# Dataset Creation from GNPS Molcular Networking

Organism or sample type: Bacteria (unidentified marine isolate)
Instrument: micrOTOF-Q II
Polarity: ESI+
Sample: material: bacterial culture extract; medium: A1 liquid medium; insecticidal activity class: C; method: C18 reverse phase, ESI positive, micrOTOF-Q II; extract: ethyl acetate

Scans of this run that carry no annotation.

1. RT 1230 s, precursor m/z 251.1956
mass  Rel. Int.
91.049  832
95.086  409
97.062  276
99.076  91
105.069  694
106.063  151
107.078  543
109.098  1000
111.100  323
112.074  241
113.085  164
114.090  207
115.948  164
118.058  164
119.077  155
121.098  590
123.080  155
133.102  216
134.083  95
145.099  185
151.135  155
217.193  237

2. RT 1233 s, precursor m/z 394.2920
mass  Rel. Int.
97.062  18
109.092  22
110.061  129
111.060  16
120.046  58
123.085  16
263.173  18
274.105  21
290.206  43
292.214  37
302.247  20
304.255  16
308.250  24
318.243  16
331.165  19
348.261  24
358.228  27
376.261  29
377.275  86
378.268  18
392.289  161
394.290  1000

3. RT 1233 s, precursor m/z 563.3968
mass  Rel. Int.
95.084  52
268.265  79
277.183  52
278.206  1000
279.208  94
280.223  199
284.266  61
291.200  137
292.224  116
293.223  97
294.229  71
296.224  44
306.243  99
308.257  846
309.268  47
325.194  160
326.193  46
491.324  44
531.336  41
545.301  42
560.395  68
561.347  77

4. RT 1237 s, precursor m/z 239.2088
mass  Rel. Int.
91.053  367
93.066  142
95.082  1000
96.084  108
97.099  483
103.054  75
104.058  89
105.068  546
107.085  513
109.099  586
111.111  223
113.093  85
119.084  233
120.080  67
121.101  76
123.115  65
125.096  51
127.112  68
133.099  157
135.110  68
137.130  93
147.120  71

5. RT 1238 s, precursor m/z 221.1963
mass  Rel. Int.
91.051  599
92.051  163
93.066  373
95.081  1000
96.113  163
103.053  218
104.056  433
105.073  512
107.087  147
108.080  127
109.105  480
125.129  206
150.129  95

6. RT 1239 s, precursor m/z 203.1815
mass  Rel. Int.
91.061  340
104.061  247
105.067  1000
107.080  160
109.095  469
117.067  624
119.073  201
120.035  180
131.084  134
133.099  217
145.076  160
147.157  170
158.106  196

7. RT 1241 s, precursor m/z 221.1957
mass  Rel. Int.
91.048  404
95.083  1000
96.083  369
97.089  148
97.949  45
103.062  183
105.070  386
106.067  121
107.081  107
109.014  55
109.100  831
111.080  128
117.074  152
119.084  341
121.099  331
122.082  128
126.047  135
131.089  45
132.086  159
147.123  145

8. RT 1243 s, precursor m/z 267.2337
mass  Rel. Int.
79.073  84
91.046  232
93.067  177
95.083  1000
96.086  188
97.093  438
98.096  137
99.075  153
101.063  108
103.045  84
105.073  361
107.081  170
109.098  593
111.129  261
112.125  78
114.121  91
119.105  150
133.100  130
147.113  91
147.172  78
151.144  84
153.128  71

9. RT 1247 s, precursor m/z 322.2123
mass  Rel. Int.
95.081  86
96.078  134
107.080  64
109.036  86
110.060  270
112.091  57
123.070  112
137.084  55
150.858  81
261.085  81
266.272  83
267.172  44
275.138  55
292.119  64
302.229  42
304.083  79
304.260  1000
304.786  62
305.268  352
307.167  73
320.244  75
320.329  70

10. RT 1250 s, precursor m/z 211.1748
mass  Rel. Int.
90.040  199
93.065  217
95.082  1000
98.056  547
99.070  131
100.065  226
109.101  521
111.039  77
112.024  217
114.109  154
115.056  661
135.111  167
137.126  195
159.052  158
159.905  109

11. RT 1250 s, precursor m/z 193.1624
mass  Rel. Int.
91.065  161
91.103  172
95.081  1000
96.081  120
106.083  240
107.067  161
111.075  302
119.047  177
134.011  57
134.088  344
148.113  188
190.137  31

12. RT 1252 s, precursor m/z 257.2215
mass  Rel. Int.
91.051  68
93.065  89
95.082  1000
96.085  133
97.096  164
99.074  57
105.070  54
107.084  153
109.101  960
110.105  90
111.117  181
113.096  31
115.110  30
119.089  38
121.100  182
123.116  217
124.121  33
125.097  30
133.103  61
137.130  66

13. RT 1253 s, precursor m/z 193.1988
mass  Rel. Int.
91.047  150
93.071  308
95.085  867
107.056  325
119.044  1000
123.121  242
152.157  83

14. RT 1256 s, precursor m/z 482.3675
mass  Rel. Int.
97.041  209
105.065  565
107.088  519
115.064  393
125.102  201
157.146  255
158.080  280
267.236  352
273.207  213
279.191  264
284.274  331
285.243  920
309.215  452
329.229  209
341.246  201
349.261  201
385.144  239
387.324  193
426.208  222
465.317  573
466.254  201
480.377  1000

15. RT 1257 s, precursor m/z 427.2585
mass  Rel. Int.
97.103  44
102.092  64
115.072  38
130.072  34
145.095  41
198.166  38
238.854  35
278.208  1000
279.216  87
285.263  75
290.208  326
291.215  67
292.040  48
309.282  534
310.282  143
320.133  34
332.173  36
356.256  34
409.233  109
411.250  57
425.290  47
427.258  595

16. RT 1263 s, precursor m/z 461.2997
mass  Rel. Int.
109.102  221
111.108  242
118.061  190
120.047  170
121.905  131
133.099  272
134.049  131
146.066  136
268.242  162
270.266  159
271.231  185
293.215  149
298.092  131
304.340  134
324.261  1000
327.244  170
347.242  136
353.259  172
359.708  141
422.057  154
443.270  254
459.277  242

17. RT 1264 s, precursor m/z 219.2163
mass  Rel. Int.
93.067  277
95.082  350
103.045  372
105.073  285
107.084  1000
109.105  496
109.928  146
121.095  168
126.156  131
130.118  124
162.070  292
219.215  285

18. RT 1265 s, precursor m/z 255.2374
mass  Rel. Int.
91.050  563
92.054  81
93.066  664
95.083  897
97.077  384
99.078  119
101.056  110
105.070  153
107.085  1000
108.086  171
109.100  855
110.101  108
111.102  453
121.099  829
122.102  204
123.112  264
125.095  468
129.094  95
135.116  421
139.111  220
153.127  92
163.142  78

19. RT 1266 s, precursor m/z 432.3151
mass  Rel. Int.
95.083  102
266.240  157
271.196  136
276.225  84
295.208  87
297.310  82
313.217  549
314.228  149
317.216  87
319.157  83
330.248  144
331.222  174
348.257  636
349.253  183
377.187  170
395.271  95
396.273  84
413.279  128
415.301  219
416.260  109
417.250  120
430.265  1000

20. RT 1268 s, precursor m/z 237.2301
mass  Rel. Int.
83.898  241
91.047  529
92.060  276
93.063  847
94.075  300
95.082  271
97.091  1000
104.051  259
105.067  494
107.079  406
109.099  447
110.106  159
111.104  571
115.107  206
119.074  341
121.096  241
123.115  353
125.144  253
135.108  177
136.121  212
147.092  253
216.999  129

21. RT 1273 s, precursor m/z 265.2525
mass  Rel. Int.
91.051  1000
92.047  158
95.087  129
103.983  104
105.070  297
107.101  287
109.107  302
110.100  45
111.118  149
117.068  475
131.084  188
249.188  129
250.205  178

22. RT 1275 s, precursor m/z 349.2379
mass  Rel. Int.
91.055  43
108.077  45
120.041  102
121.079  52
132.085  93
135.144  44
254.152  51
261.177  270
262.186  155
289.222  42
297.191  60
300.169  79
305.260  109
313.226  306
314.221  117
315.206  56
318.175  47
330.210  57
331.233  295
335.088  44
347.290  46
349.236  1000

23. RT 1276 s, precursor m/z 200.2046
mass  Rel. Int.
88.078  152
91.059  112
96.080  99
98.062  112
102.092  1000
103.094  205
115.055  96
116.111  261
129.108  142
130.126  53
141.989  43
144.172  142
155.043  92

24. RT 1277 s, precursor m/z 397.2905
mass  Rel. Int.
96.046  11
109.108  14
127.038  10
145.097  10
262.087  9
268.230  13
271.198  9
276.130  10
281.206  12
292.197  9
311.701  11
313.125  9
325.236  15
333.251  9
352.240  10
362.344  10
365.207  14
369.241  11
370.216  9
379.257  18
395.282  108
397.289  1000

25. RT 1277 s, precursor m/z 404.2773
mass  Rel. Int.
91.053  59
95.081  113
101.031  83
103.051  331
105.066  116
107.078  123
120.078  1000
121.090  138
132.044  64
285.183  241
303.202  402
304.193  83
318.230  76
321.216  155
330.202  79
342.222  80
349.212  60
358.272  388
368.230  146
386.243  135
387.263  86
404.277  131

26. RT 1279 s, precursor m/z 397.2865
mass  Rel. Int.
97.064  12
101.091  12
109.093  20
130.059  19
133.102  11
257.087  11
268.228  31
269.219  10
289.134  12
292.250  10
309.275  20
320.138  11
324.237  14
331.131  20
346.160  10
353.357  13
354.239  12
381.241  14
382.242  13
394.998  10
395.275  284
397.288  1000

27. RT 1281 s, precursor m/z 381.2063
mass  Rel. Int.
95.081  155
96.042  417
104.051  151
105.065  615
107.078  164
111.088  170
119.089  129
135.063  161
146.058  145
263.152  132
275.193  132
278.217  237
279.225  158
293.180  142
301.168  142
303.222  167
323.264  158
327.185  139
333.177  145
361.262  237
379.236  1000
379.355  180

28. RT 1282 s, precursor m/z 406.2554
mass  Rel. Int.
120.046  39
146.062  38
312.196  294
313.199  77
330.207  738
331.210  160
348.215  1000
349.219  196
350.224  32

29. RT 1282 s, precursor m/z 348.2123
mass  Rel. Int.
96.079  47
106.066  54
108.083  303
120.044  141
121.043  49
122.088  53
132.046  55
234.772  46
257.109  44
276.147  55
281.166  48
289.269  149
290.248  1000
291.250  215
307.271  361
308.286  64
312.198  291
313.198  191
330.206  288
331.202  101
332.258  321
346.367  45

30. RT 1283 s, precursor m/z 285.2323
mass  Rel. Int.
91.050  122
93.069  108
95.082  981
96.085  110
97.097  384
98.095  102
105.065  212
107.084  126
109.101  1000
111.114  484
113.091  53
119.086  87
121.098  79
123.114  408
124.121  54
125.126  68
127.104  50
133.097  75
135.112  108
137.125  100
267.231  409
268.273  67

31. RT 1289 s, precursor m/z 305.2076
mass  Rel. Int.
94.058  10
97.063  7
105.068  33
131.079  9
145.948  11
234.186  8
262.967  6
268.314  9
280.715  7
286.127  12
287.183  11
289.118  9
305.207  1000

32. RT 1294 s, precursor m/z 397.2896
mass  Rel. Int.
95.077  15
96.042  47
99.077  17
101.074  28
107.084  27
109.110  20
111.101  16
132.034  17
279.215  20
284.083  15
293.211  24
296.295  205
297.309  22
309.272  19
324.191  17
329.206  20
350.187  17
378.347  23
380.227  18
382.246  25
395.289  283
397.290  1000

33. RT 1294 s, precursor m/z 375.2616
mass  Rel. Int.
91.052  685
95.080  621
105.062  694
107.079  667
113.124  593
117.047  500
119.081  454
133.100  463
265.210  602
266.244  657
267.245  704
275.141  667
279.079  509
282.298  463
305.204  713
340.226  1000
355.295  676
356.291  769
357.234  796
358.285  509
361.180  537
373.312  556

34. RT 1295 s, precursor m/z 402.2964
mass  Rel. Int.
101.077  105
103.054  329
111.048  105
120.084  1000
121.078  174
158.133  107
197.108  105
267.120  97
277.204  156
282.280  129
286.108  107
295.199  97
296.293  428
297.305  655
298.302  158
306.240  127
316.241  174
348.203  99
356.282  154
385.275  145
386.269  550
387.279  222

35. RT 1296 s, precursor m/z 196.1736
mass  Rel. Int.
96.075  411
97.030  422
100.078  511
103.075  333
105.068  956
105.901  244
107.081  211
108.071  355
109.059  400
111.034  500
120.037  111
121.023  1000
122.096  456
130.055  89
140.053  389
168.062  189

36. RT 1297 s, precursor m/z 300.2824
mass  Rel. Int.
91.050  42
93.066  42
95.082  226
97.091  147
100.073  157
107.083  109
109.100  174
111.108  169
114.090  164
121.099  149
123.115  73
125.104  51
128.105  64
135.117  127
139.113  37
142.122  39
149.132  54
265.251  273
266.251  64
282.278  1000
283.281  233

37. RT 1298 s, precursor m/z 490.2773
mass  Rel. Int.
119.051  220
120.044  305
129.077  224
136.101  242
258.098  256
275.241  238
286.079  265
289.260  489
295.233  260
317.257  332
332.141  224
343.278  314
358.100  247
399.354  476
427.371  879
428.358  498
454.384  538
455.365  1000
472.248  247
472.387  309
473.390  269
488.326  484

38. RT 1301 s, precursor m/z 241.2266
mass  Rel. Int.
91.056  455
92.047  336
95.943  473
97.063  664
100.074  618
102.093  255
105.071  1000
107.081  627
109.099  309
111.111  482
113.091  327
114.087  773
115.063  418
121.097  364
128.115  873
131.068  354
137.131  291
158.027  64

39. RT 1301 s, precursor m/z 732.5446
mass  Rel. Int.
117.087  49
291.221  70
300.253  109
322.239  409
323.239  67
339.209  49
349.243  63
407.307  58
429.245  113
430.245  86
431.267  158
432.261  93
433.298  226
434.302  151
435.274  119
436.258  151
437.256  55
695.410  106
715.531  203
716.523  113
730.496  69
732.545  1000

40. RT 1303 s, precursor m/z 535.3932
mass  Rel. Int.
107.076  16
149.072  16
261.193  26
275.194  22
277.220  15
278.207  18
280.220  19
291.185  24
297.194  61
298.209  19
307.117  19
310.251  16
322.227  34
338.282  21
395.265  17
398.222  16
405.200  17
502.299  16
518.296  18
532.285  44
533.380  98
535.393  1000

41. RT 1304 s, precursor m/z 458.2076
mass  Rel. Int.
105.071  51
109.100  80
118.070  46
124.115  38
129.069  36
270.240  60
292.226  34
319.246  36
322.105  34
322.237  587
323.268  84
354.212  33
368.227  190
370.273  34
387.341  32
389.299  31
398.314  31
415.123  31
439.324  68
442.028  31
456.056  31
456.274  1000

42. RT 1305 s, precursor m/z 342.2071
mass  Rel. Int.
98.001  426
99.020  284
105.064  54
107.081  48
109.097  89
110.061  50
117.051  45
121.099  48
123.078  52
126.036  1000
127.035  114
128.032  118
144.101  47
266.841  46
283.211  106
294.190  41
297.148  57
307.257  100
324.198  741
325.193  134
326.213  59
342.206  185

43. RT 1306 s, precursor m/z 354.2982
mass  Rel. Int.
93.074  131
95.082  305
96.044  135
105.066  415
107.091  202
109.098  567
118.062  149
121.104  142
135.121  167
149.136  177
209.038  160
259.079  152
272.226  936
285.204  135
298.177  174
310.296  142
314.126  152
317.285  156
324.325  1000
328.405  128
338.316  284
352.197  365

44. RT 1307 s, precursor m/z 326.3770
mass  Rel. Int.
91.048  12
94.062  18
95.081  25
100.074  15
104.053  13
105.064  17
106.065  11
109.090  8
130.063  15
191.145  14
254.832  13
269.152  15
279.258  14
285.986  12
289.177  19
293.075  9
297.889  15
307.161  16
308.243  20
309.243  9
324.242  15
326.376  1000

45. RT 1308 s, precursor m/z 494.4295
mass  Rel. Int.
95.081  11
105.067  10
107.082  10
108.083  17
121.096  5
267.241  88
268.238  20
290.238  7
295.224  13
342.196  6
359.235  9
442.373  12
443.372  7
459.397  12
460.378  10
476.418  101
477.413  49
478.411  13
492.354  13
494.428  1000

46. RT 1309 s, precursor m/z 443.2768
mass  Rel. Int.
95.090  5
105.063  5
115.054  5
217.144  5
279.183  6
294.240  110
306.239  38
322.290  6
346.679  6
387.291  6
410.288  6
424.251  10
426.322  5
441.019  6
441.285  8
443.277  1000

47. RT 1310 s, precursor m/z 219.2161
mass  Rel. Int.
93.068  863
95.080  905
103.047  568
106.039  547
107.088  326
121.100  442
126.042  421
135.116  1000

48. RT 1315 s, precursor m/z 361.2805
mass  Rel. Int.
93.057  58
95.081  54
103.051  131
104.048  36
105.069  895
106.067  124
107.074  32
117.066  50
118.063  35
120.078  37
131.065  53
133.091  33
268.225  51
269.196  32
298.249  47
326.248  983
327.251  198
343.272  1000
344.262  476
345.262  87
359.229  40
361.277  390

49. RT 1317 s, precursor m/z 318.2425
mass  Rel. Int.
97.096  19
105.041  8
106.075  16
108.087  21
111.106  20
119.089  14
125.002  25
126.024  19
131.079  23
208.230  24
259.211  19
269.240  10
270.136  13
271.814  19
273.240  17
282.274  8
284.117  20
285.130  14
301.214  37
306.210  7
316.120  100
318.243  1000

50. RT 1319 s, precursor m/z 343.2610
mass  Rel. Int.
95.081  186
103.056  219
105.069  1000
106.083  197
107.082  190
109.102  110
145.097  110
184.982  101
270.207  528
271.208  101
277.224  85
282.274  255
283.280  116
287.705  107
289.244  87
291.221  145
294.084  89
296.256  87
304.161  89
311.222  92
315.190  92
323.266  166

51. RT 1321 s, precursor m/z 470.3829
mass  Rel. Int.
91.058  242
95.087  321
97.059  251
105.071  1000
107.084  493
111.091  381
121.096  260
125.098  414
268.229  447
273.168  288
278.209  326
279.266  279
322.276  688
334.245  246
356.203  251
369.291  381
406.292  344
412.333  265
423.223  265
452.371  335
453.330  363
468.262  260

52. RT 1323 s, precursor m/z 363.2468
mass  Rel. Int.
93.056  39
103.053  36
105.065  69
106.064  47
132.087  29
233.122  21
261.192  48
275.145  39
279.105  23
299.155  50
301.136  26
318.177  30
326.247  53
327.252  49
331.219  27
332.184  25
334.203  21
343.271  23
344.261  67
347.252  23
361.294  67
363.250  1000

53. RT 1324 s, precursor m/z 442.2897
mass  Rel. Int.
160.070  9
265.211  11
269.314  9
277.214  9
282.275  11
294.243  16
304.315  9
306.238  148
307.232  16
308.243  15
332.109  8
369.407  8
380.112  8
401.325  8
405.308  9
422.130  10
424.137  10
424.274  10
425.453  9
426.223  8
440.377  9
442.292  1000

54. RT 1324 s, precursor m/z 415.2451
mass  Rel. Int.
109.074  49
112.118  41
113.070  49
132.049  56
201.165  52
257.112  43
279.191  77
280.204  47
282.238  67
286.049  48
291.199  47
301.178  68
312.152  48
313.157  48
314.203  41
324.234  43
356.206  92
368.171  76
382.238  64
383.090  41
399.292  53
415.246  1000

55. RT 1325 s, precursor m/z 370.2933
mass  Rel. Int.
95.079  55
100.078  43
101.066  90
105.068  48
109.092  62
111.047  65
118.085  94
119.094  71
184.137  44
265.209  51
268.231  85
269.227  53
270.250  75
275.163  62
282.236  109
324.315  1000
325.311  222
326.333  61
341.279  48
345.193  43
364.230  48
368.421  46

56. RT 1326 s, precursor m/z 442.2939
mass  Rel. Int.
95.080  10
96.080  6
105.065  6
112.096  8
174.112  5
262.171  6
263.174  5
274.183  6
275.184  7
284.958  5
288.933  5
295.219  6
299.242  5
306.239  119
307.230  14
308.165  6
308.235  5
325.946  5
345.081  7
399.122  8
440.302  12
442.292  1000

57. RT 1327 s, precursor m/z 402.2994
mass  Rel. Int.
91.048  519
95.083  1000
109.099  274
111.082  231
119.088  356
120.042  341
121.101  606
137.096  250
266.250  740
269.230  269
277.213  226
279.223  688
302.301  303
316.209  346
324.244  231
326.131  375
354.209  255
367.273  279
374.228  236
385.246  231
386.263  375
388.238  346

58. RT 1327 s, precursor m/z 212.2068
mass  Rel. Int.
91.050  277
97.054  245
98.062  228
99.106  65
106.078  239
107.081  359
108.036  245
109.100  250
110.032  179
112.022  250
113.032  190
115.051  1000
116.057  293
125.101  342
132.047  223
133.977  147
137.095  190
139.118  217
140.051  217
141.053  239
153.064  228
166.079  337

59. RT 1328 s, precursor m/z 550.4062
mass  Rel. Int.
105.071  33
130.037  25
268.221  64
277.085  33
278.098  25
279.178  42
280.208  31
285.245  68
292.231  38
293.210  41
294.244  54
322.243  158
323.113  26
329.164  19
393.292  26
398.243  22
411.305  31
415.239  50
515.415  25
547.387  149
548.397  198
550.413  1000

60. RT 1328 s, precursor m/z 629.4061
mass  Rel. Int.
97.059  42
109.099  65
111.077  40
119.083  63
322.253  92
333.245  50
359.217  113
418.287  42
538.410  52
555.395  69
556.402  75
557.431  80
573.416  249
574.415  262
575.418  92
576.410  54
591.423  139
592.428  124
593.442  115
609.424  44
627.429  86
629.402  1000

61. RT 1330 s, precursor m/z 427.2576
mass  Rel. Int.
95.010  23
98.980  23
119.090  30
121.127  21
145.973  20
258.187  24
293.203  40
307.238  31
308.209  47
309.223  21
315.196  21
321.165  22
328.153  23
337.271  33
351.164  24
355.265  29
356.300  45
373.308  49
392.230  28
410.230  31
425.279  32
427.256  1000

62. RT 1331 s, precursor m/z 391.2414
mass  Rel. Int.
111.037  37
281.204  1000
282.217  197
356.259  67
357.259  39
374.251  39
389.265  30
391.244  937

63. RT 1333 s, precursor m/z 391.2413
mass  Rel. Int.
281.209  969
282.214  166
283.214  31
297.205  37
356.270  36
373.253  31
374.262  39
389.270  61
391.245  1000
